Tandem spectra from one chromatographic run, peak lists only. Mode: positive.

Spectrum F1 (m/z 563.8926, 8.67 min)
563.891 = 207, 562.329 = 270, 561.331 = 661, 560.531 = 222, 559.320 = 165, 555.391 = 135, 527.380 = 143, 515.322 = 109, 368.249 = 86, 345.224 = 98, 326.878 = 86, 310.310 = 289, 310.252 = 101, 309.320 = 101, 301.206 = 116, 299.310 = 146, 298.273 = 124, 289.232 = 98, 283.265 = 128, 282.277 = 548, 282.181 = 116, 279.189 = 192, 255.235 = 128, 249.114 = 98, 234.080 = 98, 228.207 = 113, 227.201 = 999, 204.148 = 94, 193.159 = 113, 191.161 = 131, 183.172 = 105, 175.129 = 94, 133.088 = 116, 118.084 = 124, 107.085 = 116, 87.043 = 169

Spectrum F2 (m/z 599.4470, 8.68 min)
599.456 = 999, 597.430 = 52, 597.196 = 74, 591.358 = 53, 565.395 = 42, 536.416 = 44, 465.332 = 42, 417.807 = 70, 359.211 = 42, 341.359 = 57, 319.232 = 52, 314.173 = 41, 311.295 = 42, 299.062 = 53, 283.264 = 72, 281.108 = 39, 275.258 = 42, 262.852 = 41, 250.203 = 53, 229.204 = 46, 214.157 = 55, 197.110 = 41, 191.898 = 42, 179.090 = 52, 178.105 = 52, 175.129 = 120, 173.159 = 70, 173.142 = 46, 168.067 = 42, 139.110 = 70, 133.071 = 46, 117.092 = 94, 115.115 = 147, 87.044 = 151

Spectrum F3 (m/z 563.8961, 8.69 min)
562.320 = 196, 561.357 = 410, 561.318 = 544, 560.593 = 107, 560.527 = 120, 555.709 = 138, 551.410 = 138, 547.510 = 125, 516.351 = 125, 515.324 = 125, 483.484 = 116, 475.652 = 107, 457.372 = 112, 403.257 = 138, 389.715 = 103, 360.194 = 116, 327.342 = 196, 313.316 = 107, 311.307 = 201, 310.312 = 348, 305.209 = 129, 283.267 = 103, 282.274 = 205, 281.291 = 103, 266.280 = 178, 266.256 = 129, 263.150 = 143, 256.269 = 214, 227.200 = 999, 177.119 = 192, 95.086 = 134

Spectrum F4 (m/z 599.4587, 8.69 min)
597.020 = 181, 596.927 = 275, 586.370 = 159, 567.264 = 167, 539.009 = 152, 530.009 = 362, 503.357 = 181, 486.349 = 210, 446.372 = 159, 438.244 = 224, 426.338 = 188, 423.345 = 196, 409.858 = 196, 388.281 = 253, 319.322 = 333, 295.233 = 181, 283.264 = 724, 282.800 = 174, 261.180 = 210, 258.883 = 196, 231.193 = 355, 227.194 = 152, 225.045 = 217, 221.127 = 311, 214.152 = 398, 204.128 = 398, 185.130 = 253, 173.149 = 304, 171.101 = 253, 167.143 = 196, 144.104 = 174, 131.066 = 181, 118.094 = 224, 117.090 = 333, 115.110 = 999, 87.046 = 797

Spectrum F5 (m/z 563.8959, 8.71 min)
562.313 = 238, 561.326 = 999, 561.175 = 128, 560.537 = 162, 560.392 = 157, 547.477 = 111, 526.432 = 102, 515.357 = 157, 475.755 = 115, 464.307 = 153, 457.286 = 183, 337.718 = 98, 328.346 = 230, 324.230 = 208, 323.271 = 123, 315.257 = 123, 311.293 = 145, 310.314 = 115, 309.333 = 149, 284.292 = 106, 283.273 = 166, 282.278 = 786, 281.295 = 132, 265.251 = 174, 228.202 = 280, 227.200 = 582, 227.167 = 149, 184.185 = 106, 171.131 = 123, 161.134 = 98, 143.088 = 196, 113.129 = 98, 95.088 = 268, 83.085 = 102

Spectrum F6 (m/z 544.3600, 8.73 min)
544.358 = 999, 542.361 = 54, 542.271 = 85, 541.872 = 57, 541.559 = 52, 541.366 = 71, 527.073 = 50, 509.071 = 68, 507.962 = 80, 507.391 = 66, 507.128 = 57, 504.670 = 64, 500.932 = 40, 431.213 = 71, 406.067 = 109, 371.253 = 116, 371.210 = 52, 355.078 = 57, 293.219 = 50, 277.251 = 45, 275.041 = 92, 271.308 = 66, 267.250 = 68, 235.117 = 76, 227.203 = 215, 209.076 = 42, 197.231 = 68, 184.170 = 66, 183.197 = 102, 161.127 = 64, 149.100 = 99, 133.086 = 59, 124.089 = 71

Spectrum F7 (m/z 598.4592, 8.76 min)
598.456 = 125, 596.917 = 104, 596.425 = 166, 596.267 = 75, 594.725 = 101, 422.356 = 86, 407.297 = 75, 328.320 = 75, 318.213 = 75, 307.255 = 164, 301.227 = 133, 295.232 = 78, 291.717 = 107, 272.198 = 114, 255.234 = 73, 243.175 = 286, 242.167 = 75, 233.177 = 73, 232.197 = 120, 231.197 = 190, 227.204 = 75, 214.154 = 182, 211.989 = 94, 196.146 = 75, 194.999 = 94, 185.136 = 291, 183.131 = 117, 173.154 = 999, 144.078 = 81, 118.092 = 83, 117.116 = 109, 117.091 = 156, 115.110 = 377, 87.042 = 164, 82.033 = 96, 81.031 = 497

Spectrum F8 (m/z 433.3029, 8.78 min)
433.297 = 357, 431.758 = 27, 431.384 = 45, 431.269 = 24, 431.103 = 28, 430.314 = 25, 413.340 = 63, 397.279 = 39, 376.042 = 36, 373.304 = 40, 317.073 = 57, 301.094 = 42, 284.078 = 31, 283.058 = 40, 233.992 = 46, 232.999 = 60, 229.003 = 49, 214.977 = 31, 213.005 = 34, 210.989 = 66, 199.993 = 28, 199.006 = 87, 198.020 = 43, 197.012 = 96, 194.993 = 27, 180.981 = 34, 179.001 = 114, 169.030 = 30, 168.081 = 40, 164.989 = 31, 151.076 = 37, 116.999 = 24, 98.984 = 999, 85.096 = 39, 79.053 = 52

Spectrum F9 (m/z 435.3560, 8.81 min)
433.296 = 118, 351.198 = 30, 302.230 = 28, 267.168 = 35, 229.002 = 68, 215.011 = 38, 213.002 = 71, 198.991 = 38, 197.008 = 35, 180.984 = 47, 169.192 = 22, 164.986 = 24, 156.070 = 23, 140.009 = 21, 116.994 = 103, 98.984 = 999, 85.101 = 39

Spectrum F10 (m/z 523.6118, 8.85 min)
521.575 = 571, 521.359 = 507, 520.796 = 460, 520.576 = 285, 520.316 = 301, 509.410 = 444, 507.407 = 270, 478.909 = 507, 475.211 = 254, 451.472 = 365, 434.381 = 365, 416.180 = 412, 340.232 = 571, 321.313 = 317, 299.064 = 507, 297.094 = 571, 290.260 = 301, 285.026 = 476, 282.009 = 492, 276.988 = 301, 270.307 = 444, 268.318 = 365, 267.176 = 349, 265.963 = 539, 264.268 = 412, 263.826 = 682, 191.901 = 365, 190.903 = 999, 188.911 = 745, 87.043 = 476

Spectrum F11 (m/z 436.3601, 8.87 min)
434.297 = 46, 421.265 = 27, 389.366 = 23, 382.150 = 27, 346.308 = 33, 282.223 = 29, 267.170 = 49, 210.987 = 24, 179.999 = 30, 179.110 = 27, 177.145 = 37, 170.198 = 27, 135.004 = 42, 116.994 = 109, 107.965 = 55, 98.984 = 999, 87.048 = 23

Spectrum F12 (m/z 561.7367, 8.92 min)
559.468 = 30, 559.380 = 113, 559.203 = 23, 558.405 = 32, 542.410 = 36, 525.352 = 28, 492.863 = 25, 441.445 = 24, 431.347 = 24, 332.144 = 22, 331.226 = 27, 327.340 = 86, 311.315 = 117, 310.310 = 999, 310.234 = 25, 309.327 = 227, 299.306 = 240, 283.280 = 28, 282.279 = 950, 281.903 = 26, 281.294 = 121, 239.233 = 25, 235.156 = 36, 227.081 = 22, 227.013 = 24, 210.200 = 27, 186.126 = 28, 166.150 = 24, 142.174 = 24, 124.081 = 30, 122.968 = 36, 118.093 = 22, 117.090 = 29, 112.119 = 22, 103.037 = 22, 90.972 = 34

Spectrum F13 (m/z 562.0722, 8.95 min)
560.386 = 38, 559.392 = 70, 327.334 = 177, 311.312 = 98, 310.311 = 999, 310.273 = 41, 309.323 = 197, 299.301 = 147, 283.285 = 117, 282.279 = 867, 281.292 = 176

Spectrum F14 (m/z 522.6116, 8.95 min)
520.596 = 759, 520.551 = 799, 520.465 = 399, 509.368 = 399, 507.409 = 340, 502.459 = 419, 501.515 = 399, 495.827 = 540, 494.847 = 360, 457.153 = 419, 454.700 = 439, 438.324 = 399, 435.299 = 439, 426.862 = 939, 421.830 = 340, 398.256 = 500, 314.818 = 560, 310.836 = 320, 308.831 = 739, 270.880 = 360, 270.318 = 999, 209.917 = 479, 190.898 = 479, 178.107 = 360, 168.917 = 679, 160.913 = 379, 157.102 = 419

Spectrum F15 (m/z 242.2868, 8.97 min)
242.283 = 999, 207.032 = 31, 205.047 = 25, 184.113 = 32, 112.935 = 17, 111.041 = 42, 98.036 = 24, 85.102 = 158

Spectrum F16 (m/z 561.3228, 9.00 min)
561.325 = 129, 559.513 = 28, 559.376 = 192, 528.267 = 20, 457.276 = 26, 347.151 = 26, 327.337 = 114, 311.319 = 34, 310.311 = 999, 309.326 = 132, 300.278 = 25, 299.307 = 121, 291.799 = 20, 285.305 = 22, 283.286 = 23, 282.278 = 828, 282.158 = 27, 281.294 = 89, 244.235 = 25, 244.168 = 64, 224.117 = 20, 186.124 = 45, 175.142 = 21, 157.104 = 25, 81.067 = 21

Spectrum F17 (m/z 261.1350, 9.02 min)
261.132 = 999, 234.080 = 55, 232.032 = 53, 203.008 = 53, 175.064 = 99, 149.058 = 68

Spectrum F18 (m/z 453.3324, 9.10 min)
453.337 = 999, 451.221 = 37, 436.421 = 88, 435.276 = 43, 426.160 = 60, 332.154 = 50, 313.272 = 43, 288.122 = 50, 285.077 = 41, 284.818 = 43, 267.176 = 43, 251.817 = 56, 243.138 = 62, 190.903 = 56, 188.040 = 52, 187.037 = 347, 177.096 = 95, 157.113 = 67, 116.991 = 140, 98.984 = 198, 89.970 = 62

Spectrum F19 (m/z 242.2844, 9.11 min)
242.283 = 999, 85.101 = 135

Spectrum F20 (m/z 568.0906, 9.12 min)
566.572 = 378, 566.330 = 21, 565.566 = 999, 328.340 = 60, 327.338 = 152, 312.323 = 35, 311.313 = 243, 310.312 = 943, 309.325 = 142, 300.321 = 23, 299.305 = 242, 298.270 = 31, 284.286 = 22, 283.282 = 194, 282.279 = 924, 281.297 = 175, 227.205 = 21, 204.157 = 21, 175.134 = 34

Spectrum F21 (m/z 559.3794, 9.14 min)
559.382 = 999, 557.364 = 69, 556.371 = 110, 539.252 = 67, 527.659 = 81, 516.317 = 43, 515.318 = 110, 502.306 = 67, 473.230 = 69, 467.700 = 67, 457.276 = 60, 401.228 = 48, 373.095 = 67, 363.250 = 43, 359.280 = 50, 357.072 = 41, 356.066 = 50, 355.061 = 62, 349.261 = 65, 310.309 = 125, 299.150 = 48, 284.816 = 62, 284.292 = 60, 282.841 = 67, 282.274 = 57, 231.925 = 48, 197.123 = 98, 190.880 = 43, 184.063 = 50, 179.102 = 53, 174.141 = 113, 115.073 = 62, 109.102 = 77, 99.118 = 74, 90.982 = 81, 87.042 = 263

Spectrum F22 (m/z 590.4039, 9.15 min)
590.399 = 270, 588.896 = 120, 588.770 = 75, 588.554 = 656, 588.495 = 132, 588.417 = 179, 587.940 = 52, 587.881 = 79, 587.544 = 999, 587.235 = 79, 586.479 = 73, 544.377 = 64, 529.317 = 61, 488.305 = 84, 425.251 = 64, 424.992 = 75, 391.354 = 54, 358.819 = 64, 344.243 = 54, 311.316 = 107, 310.315 = 207, 309.908 = 70, 305.195 = 64, 299.071 = 98, 289.261 = 82, 237.965 = 64, 225.047 = 57, 190.896 = 57, 161.121 = 64, 151.155 = 66, 117.091 = 75, 116.998 = 57, 99.079 = 66, 81.032 = 59, 76.072 = 82

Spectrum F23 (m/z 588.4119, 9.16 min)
586.070 = 999, 585.735 = 290, 585.562 = 479, 585.376 = 300, 583.385 = 300, 558.016 = 389, 531.769 = 539, 525.321 = 260, 487.833 = 270, 476.833 = 270, 438.279 = 260, 419.139 = 260, 334.239 = 250, 331.898 = 300, 331.263 = 389, 313.204 = 260, 300.269 = 310, 267.172 = 310, 266.965 = 290, 256.094 = 250, 199.169 = 250, 191.178 = 339, 175.134 = 370, 165.130 = 290, 157.119 = 240, 123.076 = 270, 117.088 = 280, 100.082 = 310, 90.975 = 300

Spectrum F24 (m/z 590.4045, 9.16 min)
590.406 = 267, 588.562 = 301, 588.398 = 41, 588.354 = 63, 587.549 = 999, 587.437 = 108, 587.372 = 45, 582.728 = 61, 573.372 = 41, 540.346 = 50, 505.328 = 69, 487.324 = 40, 472.346 = 47, 458.838 = 65, 439.283 = 58, 401.285 = 41, 331.207 = 52, 310.319 = 99, 302.687 = 54, 255.154 = 45, 248.166 = 65, 233.177 = 45, 213.109 = 56, 203.874 = 41, 176.139 = 61, 175.113 = 56, 117.053 = 40, 109.102 = 58, 81.028 = 49, 80.069 = 61

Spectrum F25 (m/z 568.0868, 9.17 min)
566.564 = 230, 566.475 = 23, 565.568 = 767, 565.332 = 22, 401.212 = 34, 328.340 = 21, 327.335 = 194, 312.317 = 32, 311.314 = 307, 310.310 = 999, 309.325 = 117, 300.309 = 60, 299.305 = 172, 292.221 = 20, 283.283 = 178, 282.816 = 20, 282.279 = 953, 282.235 = 35, 281.292 = 152, 280.317 = 25, 233.177 = 41, 227.202 = 32, 200.121 = 20, 179.842 = 22, 175.131 = 34, 117.089 = 78, 108.087 = 22

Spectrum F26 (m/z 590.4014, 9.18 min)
590.405 = 729, 588.548 = 516, 588.500 = 87, 588.402 = 118, 588.064 = 65, 587.555 = 999, 587.448 = 80, 587.405 = 72, 587.356 = 60, 586.097 = 72, 532.254 = 47, 531.348 = 53, 490.797 = 75, 457.340 = 48, 341.360 = 50, 310.304 = 78, 309.323 = 72, 292.216 = 57, 291.212 = 70, 267.178 = 50, 247.832 = 47, 233.173 = 77, 232.157 = 47, 215.146 = 53, 204.152 = 58, 190.898 = 85, 188.908 = 52, 175.134 = 45, 158.103 = 45, 126.002 = 45, 117.092 = 205, 87.042 = 82

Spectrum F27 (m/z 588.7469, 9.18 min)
588.752 = 593, 585.393 = 484, 581.027 = 468, 575.339 = 500, 572.712 = 422, 560.314 = 375, 556.367 = 390, 551.498 = 390, 447.311 = 422, 421.191 = 375, 371.742 = 375, 327.187 = 468, 320.236 = 406, 310.306 = 593, 303.708 = 546, 303.277 = 468, 302.208 = 531, 275.995 = 531, 255.162 = 531, 233.174 = 843, 205.172 = 484, 190.904 = 468, 186.116 = 999, 175.130 = 640, 152.065 = 422, 136.033 = 531, 133.083 = 375, 133.065 = 390, 124.088 = 359, 118.091 = 500, 81.032 = 453, 81.007 = 359

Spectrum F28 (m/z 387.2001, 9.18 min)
387.198 = 999, 385.296 = 189, 385.258 = 444, 371.297 = 57, 343.190 = 72, 342.768 = 54, 342.197 = 69, 341.189 = 77, 321.377 = 66, 311.189 = 89, 251.172 = 92, 216.921 = 86, 191.142 = 89, 137.095 = 135

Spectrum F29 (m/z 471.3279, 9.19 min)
471.330 = 999, 469.549 = 47, 469.358 = 54, 469.300 = 74, 468.535 = 138, 433.364 = 54, 429.969 = 64, 419.209 = 64, 394.165 = 69, 353.148 = 91, 347.792 = 49, 295.209 = 69, 284.816 = 76, 267.142 = 42, 191.088 = 76, 137.134 = 44, 137.008 = 64, 111.024 = 44, 87.039 = 49, 85.098 = 64

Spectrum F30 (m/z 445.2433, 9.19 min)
445.238 = 999, 443.330 = 292, 442.302 = 40, 441.307 = 43, 427.307 = 93, 402.983 = 75, 399.272 = 43, 399.227 = 75, 359.019 = 55, 342.961 = 75, 325.978 = 53, 239.095 = 53, 225.045 = 40, 213.131 = 43, 205.188 = 73, 204.185 = 58, 197.115 = 86, 183.951 = 60, 183.057 = 58, 175.133 = 68, 149.020 = 40, 141.160 = 53, 136.974 = 45, 81.070 = 75

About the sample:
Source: Homo sapiens
MS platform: maXis
Study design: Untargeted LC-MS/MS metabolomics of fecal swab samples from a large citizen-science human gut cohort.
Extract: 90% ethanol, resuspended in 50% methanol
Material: feces
Clinical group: healthy
Dataset: AmericanGut3K dataset
Accession: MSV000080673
